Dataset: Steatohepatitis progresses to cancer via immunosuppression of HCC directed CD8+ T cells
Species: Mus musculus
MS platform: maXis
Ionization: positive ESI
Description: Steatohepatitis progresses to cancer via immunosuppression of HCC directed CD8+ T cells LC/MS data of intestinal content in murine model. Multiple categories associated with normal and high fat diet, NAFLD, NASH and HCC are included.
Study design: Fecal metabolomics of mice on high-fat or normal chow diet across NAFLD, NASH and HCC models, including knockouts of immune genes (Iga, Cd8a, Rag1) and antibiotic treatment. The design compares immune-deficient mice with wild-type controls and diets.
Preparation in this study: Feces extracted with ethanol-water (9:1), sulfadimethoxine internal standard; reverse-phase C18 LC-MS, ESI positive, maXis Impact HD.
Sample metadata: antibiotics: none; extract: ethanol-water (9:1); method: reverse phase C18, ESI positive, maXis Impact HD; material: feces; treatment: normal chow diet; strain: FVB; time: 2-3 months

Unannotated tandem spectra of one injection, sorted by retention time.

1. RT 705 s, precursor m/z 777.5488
87.103	3
94.958	3
165.127	2
184.072	12
216.138	2
253.200	4
259.179	3
278.105	2
320.202	2
349.269	3
355.173	3
365.260	8
371.261	3
391.279	6
392.285	4
393.232	2
435.275	12
445.377	2
495.484	3
593.537	3
678.708	4
708.345	4
773.521	4
774.529	4
775.405	3
775.518	7
775.573	4
777.550	100

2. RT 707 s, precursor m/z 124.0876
78.036	1
101.949	1
124.087	100

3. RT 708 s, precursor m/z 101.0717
98.010	7
101.072	100

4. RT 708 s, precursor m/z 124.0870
115.964	1
124.087	100

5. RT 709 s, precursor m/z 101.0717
83.087	5
98.010	6
101.071	100

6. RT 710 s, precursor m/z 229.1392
81.070	13
119.976	8
150.057	12
153.955	19
187.950	9
190.001	8
229.142	100

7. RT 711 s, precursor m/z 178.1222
111.098	10
119.048	25
135.054	9
135.102	9
153.945	15
178.125	100

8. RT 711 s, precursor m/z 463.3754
83.088	6
84.086	5
123.081	7
139.075	30
161.100	5
163.074	6
174.094	5
177.092	8
226.958	6
270.144	5
290.225	4
301.292	5
302.979	5
310.911	5
347.334	6
390.686	5
414.206	7
416.342	5
417.368	8
418.377	8
428.746	5
443.357	8
444.359	5
445.374	13
460.770	5
461.312	7
461.379	8
463.374	100

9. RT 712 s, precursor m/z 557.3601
83.074	4
194.954	4
234.972	4
248.095	5
249.219	4
263.112	4
269.113	4
272.845	4
285.017	4
333.193	4
349.148	4
349.181	4
350.149	4
351.160	6
365.130	4
365.165	9
371.106	6
377.075	4
409.342	4
415.288	4
419.217	17
420.225	8
445.367	4
531.648	5
551.366	4
555.395	6
555.542	9
557.362	100

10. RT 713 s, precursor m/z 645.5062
76.077	2
81.069	2
109.064	2
161.124	3
169.016	2
184.799	3
202.117	2
216.140	3
224.176	2
313.100	2
327.286	2
347.257	8
357.281	6
358.274	2
472.287	2
507.354	2
550.119	2
552.565	2
615.418	2
641.489	4
642.401	4
642.482	7
642.531	2
643.379	4
643.497	15
643.565	2
643.600	2
645.504	100

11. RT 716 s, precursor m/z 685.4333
117.071	4
163.075	3
169.099	4
184.076	9
203.795	4
302.220	3
347.255	5
353.222	5
361.239	4
410.924	5
415.235	6
417.311	5
430.225	3
514.423	4
517.764	5
646.423	4
646.462	4
648.474	3
664.440	4
664.494	3
667.528	3
681.430	4
682.433	7
682.463	5
682.515	4
683.482	27
683.557	14
685.435	100

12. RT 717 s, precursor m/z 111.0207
88.006	92
88.999	18
97.010	100
98.007	40
99.006	15
100.000	14
100.013	18
105.992	18
106.015	30
107.016	38
109.020	43
111.021	21

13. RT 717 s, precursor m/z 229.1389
81.074	11
97.868	13
133.075	4
134.070	10
142.990	7
144.057	6
147.084	10
149.072	7
150.066	10
166.984	13
185.895	13
186.984	9
190.100	9
204.102	8
211.062	9
213.114	10
229.140	100

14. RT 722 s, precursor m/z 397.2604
165.048	5
173.083	7
183.028	5
188.104	7
198.095	7
202.079	4
202.123	100
203.124	21
203.921	5
217.148	13
218.140	5
224.093	5
227.127	10
229.142	5
238.121	6
249.137	8
253.145	8
271.136	6
277.136	5
280.819	4
294.188	11
322.253	9
351.811	5
354.257	5
355.362	4
356.189	17
372.215	11
395.371	6

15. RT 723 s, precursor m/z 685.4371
133.096	4
172.073	4
184.073	13
209.148	4
220.217	4
244.168	4
245.120	4
287.242	4
339.718	4
349.275	5
355.272	4
363.222	5
387.255	5
399.277	4
405.128	6
485.336	4
501.309	4
560.272	4
621.328	4
646.598	4
667.488	7
669.611	4
681.467	6
681.512	6
682.485	7
682.940	7
683.532	11
685.439	100

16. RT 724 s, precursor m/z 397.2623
81.070	8
102.126	7
141.054	7
151.146	8
154.104	8
163.152	9
174.088	15
175.144	8
177.010	8
183.980	7
202.122	100
203.126	26
217.142	13
239.090	7
261.254	8
279.168	9
285.684	7
289.140	8
294.177	15
309.225	10
354.376	13
356.195	18
356.292	7
357.179	9
358.187	11
370.229	8
377.270	9
395.349	17

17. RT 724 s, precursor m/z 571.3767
83.085	5
97.107	6
175.137	5
216.147	9
261.128	5
273.232	6
282.272	14
283.284	5
300.288	24
301.288	6
328.318	5
347.751	5
366.181	5
376.239	5
379.184	7
391.187	8
398.261	8
433.237	9
434.246	8
503.325	6
515.289	5
520.376	5
527.364	5
555.478	8
568.563	61
569.445	8
569.572	27
571.376	100

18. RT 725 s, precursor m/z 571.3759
116.077	5
217.037	5
263.159	4
270.270	6
282.279	11
296.111	6
298.111	5
300.287	13
300.761	4
301.305	7
307.170	5
311.104	6
328.321	6
365.183	4
391.175	5
401.278	5
417.233	7
433.232	10
434.240	11
435.246	5
483.194	4
501.294	4
503.312	8
552.434	5
568.396	5
568.563	28
569.576	18
571.376	100

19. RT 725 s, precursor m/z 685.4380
90.091	4
103.072	4
167.092	4
179.178	3
215.160	4
225.045	5
251.253	3
267.125	4
276.039	4
293.143	4
299.063	4
300.142	3
348.262	5
355.248	5
361.230	4
387.252	7
551.345	4
637.294	4
637.412	4
667.492	8
669.470	4
669.497	4
669.572	3
682.548	13
683.449	12
683.523	10
683.560	8
685.434	100

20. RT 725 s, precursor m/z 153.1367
111.062	12
111.081	9
153.139	100

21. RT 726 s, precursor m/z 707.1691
87.046	6
167.056	6
184.069	7
223.061	6
225.047	9
226.041	10
282.047	5
287.004	7
297.082	7
299.061	8
304.025	6
341.022	6
355.071	14
356.070	10
357.059	14
360.029	5
371.098	10
372.109	10
373.097	20
431.077	5
439.204	6
445.134	7
447.129	6
448.125	6
542.535	6
704.479	7
705.516	17
707.170	100

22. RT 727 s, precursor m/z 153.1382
112.097	7
153.139	100

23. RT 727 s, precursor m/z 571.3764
84.084	4
201.118	3
216.136	3
282.281	6
283.283	6
298.110	3
300.288	15
365.179	7
386.712	3
391.190	8
429.298	4
433.229	16
434.234	10
435.235	9
436.251	3
503.314	9
552.533	3
553.360	5
553.441	4
554.461	5
568.393	4
568.420	4
568.443	4
568.487	5
568.566	47
569.471	3
569.569	18
571.376	100

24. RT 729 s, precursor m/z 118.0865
100.076	8
118.087	100

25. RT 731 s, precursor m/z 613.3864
86.097	4
117.092	3
133.080	3
145.063	3
147.116	7
184.885	4
189.163	4
237.147	4
240.075	4
267.254	4
280.232	5
296.066	4
300.266	4
433.237	4
474.399	7
507.828	4
571.386	20
572.384	8
577.245	4
599.465	4
603.883	3
610.337	6
610.407	6
610.610	6
611.433	16
611.500	18
611.541	14
613.389	100

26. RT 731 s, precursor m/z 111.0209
77.042	17
88.008	45
97.009	97
100.008	26
102.958	15
106.016	100
107.015	14

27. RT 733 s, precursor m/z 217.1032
147.078	11
175.908	11
192.971	9
203.008	5
204.879	7
215.090	11
217.102	100

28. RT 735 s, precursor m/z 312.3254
146.100	6
200.116	8
223.080	5
242.096	7
243.840	3
265.250	5
288.882	5
294.314	4
310.178	3
310.210	4
312.328	100

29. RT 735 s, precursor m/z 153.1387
151.122	6
153.139	100

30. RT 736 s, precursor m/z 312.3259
83.086	7
95.089	4
121.108	5
125.093	7
127.966	6
163.149	6
173.922	5
177.015	9
184.068	3
184.883	7
207.911	7
212.960	6
241.056	6
241.222	4
244.866	9
247.241	15
248.236	4
254.096	6
273.128	11
294.320	6
310.130	5
310.271	6
310.310	7
312.324	100

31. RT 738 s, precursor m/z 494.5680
113.099	2
169.003	2
173.090	4
177.115	3
186.090	2
187.090	2
201.116	24
202.120	6
216.136	33
223.779	3
252.133	3
252.203	4
384.752	4
412.079	4
419.344	3
450.253	3
451.246	4
452.388	2
461.359	3
466.409	2
473.476	2
487.819	2
488.667	4
489.794	4
489.820	2
492.297	4
492.342	3
494.565	100

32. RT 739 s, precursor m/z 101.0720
98.008	6
101.072	100

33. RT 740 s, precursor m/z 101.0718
98.004	8
99.005	7
101.071	100

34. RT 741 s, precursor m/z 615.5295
145.077	6
169.108	7
200.147	6
211.082	6
217.145	6
217.178	7
229.166	6
256.207	6
261.198	9
279.169	7
284.819	7
303.229	6
310.310	7
332.209	7
337.166	9
362.285	6
420.227	7
474.365	6
566.682	6
577.833	6
595.362	5
600.517	8
602.504	6
612.462	9
612.504	8
613.449	26
613.514	56
615.534	100

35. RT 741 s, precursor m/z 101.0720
98.008	4
101.072	100

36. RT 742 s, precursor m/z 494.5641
115.057	2
121.013	3
130.088	3
187.016	2
201.116	5
201.959	2
202.123	3
205.001	2
216.136	22
217.142	2
228.091	2
242.287	3
251.135	4
253.157	2
256.168	4
282.272	2
283.887	3
300.285	2
336.296	2
336.775	2
375.126	3
406.352	4
420.845	3
437.291	2
481.399	3
492.263	3
492.403	3
494.565	100

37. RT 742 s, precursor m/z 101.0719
100.077	21
100.501	5
101.072	100
101.330	4

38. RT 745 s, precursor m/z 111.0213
88.005	36
88.999	12
97.011	100
98.010	31
100.014	49
106.002	15
106.019	20
107.015	17
108.992	19
111.019	21

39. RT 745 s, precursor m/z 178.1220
91.057	6
119.047	4
121.081	4
138.030	8
154.935	9
171.955	7
178.119	100

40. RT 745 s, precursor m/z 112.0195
88.006	49
89.002	38
90.002	35
97.010	100
98.009	33
100.011	55
106.003	17
106.018	51
107.012	50
109.016	19

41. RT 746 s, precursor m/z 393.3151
103.050	8
167.106	10
171.116	14
177.162	6
196.116	5
197.133	4
200.114	7
201.165	8
203.184	6
215.170	5
217.201	6
223.128	4
224.168	7
226.947	5
227.138	6
235.144	9
235.242	5
240.144	7
241.163	6
268.181	32
279.040	8
323.234	6
337.167	5
344.768	4
346.199	5
352.960	6
355.234	7
393.312	100

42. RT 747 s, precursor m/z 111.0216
88.006	32
89.006	45
97.012	94
97.860	17
98.008	66
100.014	28
101.010	33
106.016	100
107.013	29

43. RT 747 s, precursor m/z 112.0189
79.000	40
84.994	40
88.004	59
90.003	42
91.009	51
97.008	88
97.912	52
98.009	100
99.011	48
100.013	72
106.013	35
107.012	36
109.018	84
110.006	38

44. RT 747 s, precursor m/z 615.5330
95.052	4
100.129	5
149.098	4
170.985	3
223.136	5
249.183	4
320.271	3
322.154	3
335.222	4
337.172	6
355.100	5
371.238	4
381.358	6
441.144	4
473.396	8
474.320	4
474.383	4
501.892	4
529.433	5
579.461	4
594.346	3
596.145	4
612.462	9
612.511	8
613.398	5
613.464	13
613.518	40
615.531	100

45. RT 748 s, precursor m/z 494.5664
90.978	3
158.967	3
159.084	3
172.074	3
234.151	4
240.269	3
242.043	2
242.282	4
258.115	3
268.169	3
271.117	2
278.223	3
285.811	3
302.816	2
311.234	3
320.211	3
334.217	3
379.807	3
381.798	3
402.739	4
408.326	3
422.721	3
426.758	3
455.240	4
492.423	2
492.550	10
492.766	3
494.566	100

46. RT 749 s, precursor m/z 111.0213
88.007	75
96.986	18
97.011	100
98.006	34
100.012	34
101.009	15
101.949	17
105.975	8
106.015	90
109.021	23

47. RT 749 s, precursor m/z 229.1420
95.062	6
149.069	4
184.884	13
186.959	6
202.894	4
229.144	100

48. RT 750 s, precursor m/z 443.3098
95.088	3
104.991	11
105.996	6
135.113	3
138.129	4
158.968	3
161.126	3
165.095	4
190.901	3
191.090	4
193.088	4
201.999	4
226.950	2
229.196	3
245.230	3
320.990	3
374.794	5
381.765	2
383.288	4
386.362	3
414.937	5
429.120	2
430.296	2
439.868	2
441.115	3
441.264	3
441.330	7
443.312	100

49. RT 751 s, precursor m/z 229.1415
90.980	6
121.970	9
150.064	7
163.969	5
181.973	6
189.112	10
190.117	6
209.025	5
229.142	100

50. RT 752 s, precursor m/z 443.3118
104.992	12
111.086	6
114.090	3
118.084	5
137.057	4
147.118	4
149.132	3
150.965	3
162.101	4
162.910	5
163.149	2
213.099	4
217.191	4
273.028	4
309.225	3
312.084	5
319.226	4
337.167	5
362.167	3
375.232	5
409.754	5
426.377	4
429.364	3
440.331	2
440.383	4
441.309	13
441.409	3
443.315	100

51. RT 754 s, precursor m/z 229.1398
116.976	7
119.979	7
142.994	7
145.952	19
148.085	5
148.973	8
163.962	9
172.120	11
181.975	6
184.888	14
186.981	4
198.102	6
211.121	7
229.140	100
